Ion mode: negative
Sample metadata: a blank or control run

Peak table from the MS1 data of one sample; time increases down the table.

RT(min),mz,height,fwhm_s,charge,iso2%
13.09,328.021,4.5e4,39,-,-
13.09,154.049,4.4e4,22,-,-
13.09,237.004,4.3e4,12,-,-
13.12,124.993,8.4e4,30,-,-
13.12,249.015,7.8e4,152,-,-
13.12,120.019,6.3e4,51,-,-
13.12,368.035,6.1e4,111,-,-
13.12,116.024,4.9e4,49,-,-
13.12,88.047,4.8e4,30,-,-
13.12,118.007,4.3e4,58,-,-
13.15,208.015,1.1e5,50,-,-
13.15,136.007,8.7e4,54,-,-
13.15,165.996,7.2e4,20,-,-
13.15,170.959,6.0e4,103,-,-
13.15,126.018,5.1e4,75,-,-
13.19,136.008,1.5e5,135,-,-
13.19,172.014,5.1e4,26,-,-
13.22,297.152,5.1e4,40,-,-
13.22,356.063,5.1e4,10,-,-
13.22,180.988,3.7e4,24,-,-
13.25,116.958,6.2e4,71,-,-
13.25,295.021,5.5e4,10,-,-
13.25,197.030,5.5e4,18,-,-
13.25,377.016,5.5e4,38,-,-
13.25,203.030,5.2e4,22,-,-
13.29,250.946,9.2e4,115,-,-
13.29,172.105,6.7e4,61,-,-
13.29,206.029,6.5e4,20,-,-
13.29,79.955,5.8e4,44,-,-
13.29,237.090,5.2e4,36,-,-
13.29,168.065,5.0e4,12,-,-
13.29,117.927,4.7e4,39,-,-
13.29,196.934,4.5e4,14,-,-
13.32,149.987,1.2e5,24,-,-
13.32,82.028,8.4e4,73,-,-
13.32,160.948,7.5e4,16,-,-
13.32,156.101,6.4e4,35,-,-
13.32,228.999,6.4e4,129,-,-
13.32,165.006,6.4e4,52,-,-
13.32,188.938,6.2e4,32,-,-
13.32,83.993,5.0e4,14,-,-
13.35,140.964,6.0e4,49,-,-
13.35,330.027,5.8e4,37,-,-
13.35,118.007,5.0e4,23,-,-
13.39,283.047,7.5e4,85,-,-
13.39,305.032,7.1e4,18,-,-
13.39,205.158,5.8e4,209,-,-
13.39,119.000,5.5e4,105,-,-
13.39,112.014,4.2e4,32,-,-
13.42,173.044,5.4e4,18,-,-
13.42,179.055,4.6e4,14,-,-
13.42,76.968,4.4e4,28,-,-
13.42,122.966,4.1e4,18,-,-
13.46,266.042,6.5e4,99,-,-
13.46,227.164,6.0e4,24,-,-
13.46,215.020,5.6e4,66,-,-
13.46,228.931,5.6e4,52,-,-
13.46,128.966,5.5e4,55,-,-
13.46,158.942,5.1e4,14,-,-
13.46,125.096,4.8e4,44,-,-
13.46,140.034,4.0e4,16,-,-
13.49,124.993,1.1e5,16,-,-
13.49,208.015,9.9e4,36,-,-
13.49,183.101,5.8e4,46,-,-
13.49,225.023,4.7e4,22,-,-
13.52,216.999,7.7e4,65,-,-
13.52,309.027,5.4e4,28,-,-
13.52,120.019,5.1e4,16,-,-
13.52,278.042,4.9e4,20,-,-
13.52,351.027,4.3e4,20,-,-
13.56,168.101,5.9e4,89,-,-
13.59,141.029,5.6e4,30,-,-
13.59,222.914,5.5e4,58,-,-
13.59,102.008,5.3e4,30,-,-
13.59,330.027,5.2e4,16,-,-
13.62,107.035,1.3e5,14,-,-
13.62,132.055,1.1e5,26,-,-
13.62,92.024,9.9e4,46,-,-
13.62,159.001,7.6e4,32,-,-
13.62,97.039,5.9e4,42,-,-
13.62,128.011,4.8e4,20,-,-
13.62,150.054,4.6e4,32,-,-
13.62,127.050,4.4e4,18,-,-
13.65,201.112,6.8e4,44,-,-
13.65,178.024,6.0e4,48,-,-
13.65,110.071,3.8e4,26,-,-
13.69,194.019,1.4e5,117,-,-
13.69,269.248,6.8e4,26,-,-
13.72,155.106,9.2e4,87,-,-
13.72,131.011,6.2e4,87,-,-
13.72,368.035,5.1e4,41,-,-
13.72,254.042,3.9e4,20,-,-
13.76,136.008,1.4e5,65,-,-
13.76,149.987,1.1e5,61,-,-
13.76,77.013,7.6e4,71,-,-
13.76,90.008,5.6e4,20,-,-
13.76,352.040,4.1e4,34,-,-
13.76,141.054,4.0e4,20,-,-
13.76,144.029,4.0e4,26,-,-
13.76,261.028,3.8e4,16,-,-
